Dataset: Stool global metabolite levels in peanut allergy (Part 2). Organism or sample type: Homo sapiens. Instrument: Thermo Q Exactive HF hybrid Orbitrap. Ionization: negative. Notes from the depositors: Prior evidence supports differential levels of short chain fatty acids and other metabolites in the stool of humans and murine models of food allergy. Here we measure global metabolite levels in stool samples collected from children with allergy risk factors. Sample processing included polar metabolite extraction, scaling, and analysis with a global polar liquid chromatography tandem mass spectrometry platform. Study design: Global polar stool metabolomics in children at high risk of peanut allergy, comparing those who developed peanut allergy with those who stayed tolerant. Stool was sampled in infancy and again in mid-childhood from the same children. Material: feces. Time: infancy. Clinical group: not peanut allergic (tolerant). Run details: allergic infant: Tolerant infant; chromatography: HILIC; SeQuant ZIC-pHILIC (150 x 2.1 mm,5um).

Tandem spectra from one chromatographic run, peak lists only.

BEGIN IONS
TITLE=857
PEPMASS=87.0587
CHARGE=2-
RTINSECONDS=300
87.0442 100
END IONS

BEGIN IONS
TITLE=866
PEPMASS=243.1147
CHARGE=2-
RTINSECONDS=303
79.9563 1
95.9514 1
96.9591 19
191.0380 1
243.1152 100
345.1396 1
389.2699 1
END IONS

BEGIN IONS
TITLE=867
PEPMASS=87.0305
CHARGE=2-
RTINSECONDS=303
87.0441 100
END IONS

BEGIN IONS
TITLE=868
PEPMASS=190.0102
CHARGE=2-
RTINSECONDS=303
79.9563 100
124.0152 3
142.5196 7
146.0274 3
150.0317 10
152.0107 18
190.0103 33
271.0622 5
285.0410 17
299.0558 9
300.0644 8
END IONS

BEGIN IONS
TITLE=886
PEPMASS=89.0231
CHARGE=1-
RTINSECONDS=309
66.0997 2
71.0125 2
79.0744 2
82.8748 2
82.8799 2
82.8854 1
82.8917 2
82.8975 2
87.0076 3
89.0234 100
END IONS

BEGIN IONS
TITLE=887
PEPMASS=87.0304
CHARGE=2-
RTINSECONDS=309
87.0442 100
END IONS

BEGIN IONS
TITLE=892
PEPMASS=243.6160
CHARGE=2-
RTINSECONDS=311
79.9565 1
95.9512 1
96.9591 17
98.9545 1
243.6168 100
346.1421 1
END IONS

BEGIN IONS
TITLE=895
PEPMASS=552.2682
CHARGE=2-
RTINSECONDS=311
59.0128 18
71.0128 10
73.0281 3
75.0076 1
83.0125 1
85.0285 9
95.0128 1
101.0234 12
113.0233 2
131.0340 15
221.0664 3
300.3797 2
552.2692 100
973.5093 1
END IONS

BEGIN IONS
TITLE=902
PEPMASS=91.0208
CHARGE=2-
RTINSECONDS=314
59.9662 11
74.9897 100
75.9609 5
91.0210 18
93.0004 66
END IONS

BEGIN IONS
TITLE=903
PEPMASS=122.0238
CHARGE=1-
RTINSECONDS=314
58.9396 4
77.9464 5
78.0338 15
82.9315 4
83.0652 4
122.0239 100
END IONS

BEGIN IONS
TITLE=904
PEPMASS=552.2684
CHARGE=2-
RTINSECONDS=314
59.0128 17
71.0127 9
76.6548 2
83.7600 2
83.7660 2
85.0285 9
99.0074 2
101.0231 11
113.0234 2
131.0342 16
209.3706 3
220.9698 2
300.3784 6
552.2689 100
END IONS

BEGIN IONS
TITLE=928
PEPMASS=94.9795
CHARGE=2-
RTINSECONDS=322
76.9690 100
94.9796 43
END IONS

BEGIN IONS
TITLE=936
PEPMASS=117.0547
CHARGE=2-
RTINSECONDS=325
59.0128 100
75.8668 4
75.8884 4
75.8927 5
82.9918 4
83.2761 4
86.3760 4
86.8357 4
86.8420 4
96.2392 4
107.8928 5
117.0549 24
121.8090 5
134.0588 5
END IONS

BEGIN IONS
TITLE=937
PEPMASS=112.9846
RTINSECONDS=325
68.9947 100
112.9848 5
END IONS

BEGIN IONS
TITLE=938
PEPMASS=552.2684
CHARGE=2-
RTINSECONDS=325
57.0333 2
59.0128 20
71.0128 11
83.7551 2
85.0285 13
96.5290 2
99.0076 2
101.0235 15
113.0233 2
131.0341 16
155.8893 2
209.3755 3
552.2694 100
973.5024 3
END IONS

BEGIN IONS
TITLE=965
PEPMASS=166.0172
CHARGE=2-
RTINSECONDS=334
79.9563 47
80.9641 3
138.0547 2
166.0174 100
END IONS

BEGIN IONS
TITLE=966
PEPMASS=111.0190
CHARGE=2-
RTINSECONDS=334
64.8044 2
76.4972 3
76.5034 4
76.5084 3
77.9483 4
83.5728 3
83.6470 2
83.6746 2
83.6886 3
91.7736 3
96.2298 3
96.2940 3
96.3008 3
111.0191 100
END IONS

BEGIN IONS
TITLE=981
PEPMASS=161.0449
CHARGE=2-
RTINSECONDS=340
59.0126 4
71.0126 3
73.0284 7
87.0078 100
87.0439 4
99.0440 11
161.0451 16
END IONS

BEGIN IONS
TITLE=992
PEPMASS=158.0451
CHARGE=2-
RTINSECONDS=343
84.0444 9
86.0601 60
112.0394 100
114.0550 39
158.0452 65
END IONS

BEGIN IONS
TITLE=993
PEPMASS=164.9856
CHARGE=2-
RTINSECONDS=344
59.0128 9
64.9693 2
79.9564 5
80.9641 100
93.0336 7
108.0191 5
119.0492 3
121.0650 13
149.0088 5
164.9858 60
END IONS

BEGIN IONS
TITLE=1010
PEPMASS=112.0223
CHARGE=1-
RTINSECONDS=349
58.9381 2
80.0337 2
84.0441 3
91.9054 3
107.8853 3
112.0227 100
END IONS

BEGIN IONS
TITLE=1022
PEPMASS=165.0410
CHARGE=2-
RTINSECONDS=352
59.0128 4
65.9971 2
79.9558 2
80.9641 44
93.0337 4
108.0194 17
121.0649 5
126.0302 7
149.0086 3
165.0404 100
END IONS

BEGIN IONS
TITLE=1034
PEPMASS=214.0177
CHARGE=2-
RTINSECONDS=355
79.9563 15
83.9177 1
92.0496 5
107.0367 8
128.0346 5
133.9863 1
134.0602 7
150.0550 2
170.9989 7
172.0069 1
214.0179 100
END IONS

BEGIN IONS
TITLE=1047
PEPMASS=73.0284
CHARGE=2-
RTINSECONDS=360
54.1317 1
58.9427 1
70.2671 1
70.3209 1
73.0285 100
76.4438 1
76.4925 1
76.5240 1
76.5702 1
76.5746 1
76.6051 1
80.0333 1
83.5640 1
83.6913 1
END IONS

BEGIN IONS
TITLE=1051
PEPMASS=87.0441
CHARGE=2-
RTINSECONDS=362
58.1111 1
72.9421 1
74.1145 1
76.1485 2
76.2612 1
83.3681 1
87.0442 100
96.2333 2
END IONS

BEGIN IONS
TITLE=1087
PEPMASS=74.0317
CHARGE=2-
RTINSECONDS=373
74.0318 100
75.9209 1
75.9254 1
76.0153 1
79.3069 1
79.3332 1
79.4336 1
82.9478 1
82.9859 1
86.3643 1
86.8507 1
86.8810 1
91.1865 1
91.1972 1
END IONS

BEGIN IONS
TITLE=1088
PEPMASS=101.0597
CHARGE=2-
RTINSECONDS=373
56.9947 26
60.9917 11
71.0164 3
73.1872 3
76.4086 3
76.4453 3
76.4695 3
83.7069 3
86.3637 3
91.6511 3
96.2244 4
96.2824 3
101.0598 100
106.3326 3
END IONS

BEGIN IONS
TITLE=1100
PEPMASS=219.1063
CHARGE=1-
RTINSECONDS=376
71.0125 8
71.0492 10
72.0159 6
72.0526 8
87.0076 5
88.0394 100
89.0426 45
99.0437 2
100.0473 3
133.8731 2
146.0819 22
147.0852 42
156.1533 2
219.1070 92
END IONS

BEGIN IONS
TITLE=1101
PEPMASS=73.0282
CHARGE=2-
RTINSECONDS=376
73.0285 100
END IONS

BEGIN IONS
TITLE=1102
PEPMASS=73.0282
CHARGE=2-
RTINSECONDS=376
73.0285 100
END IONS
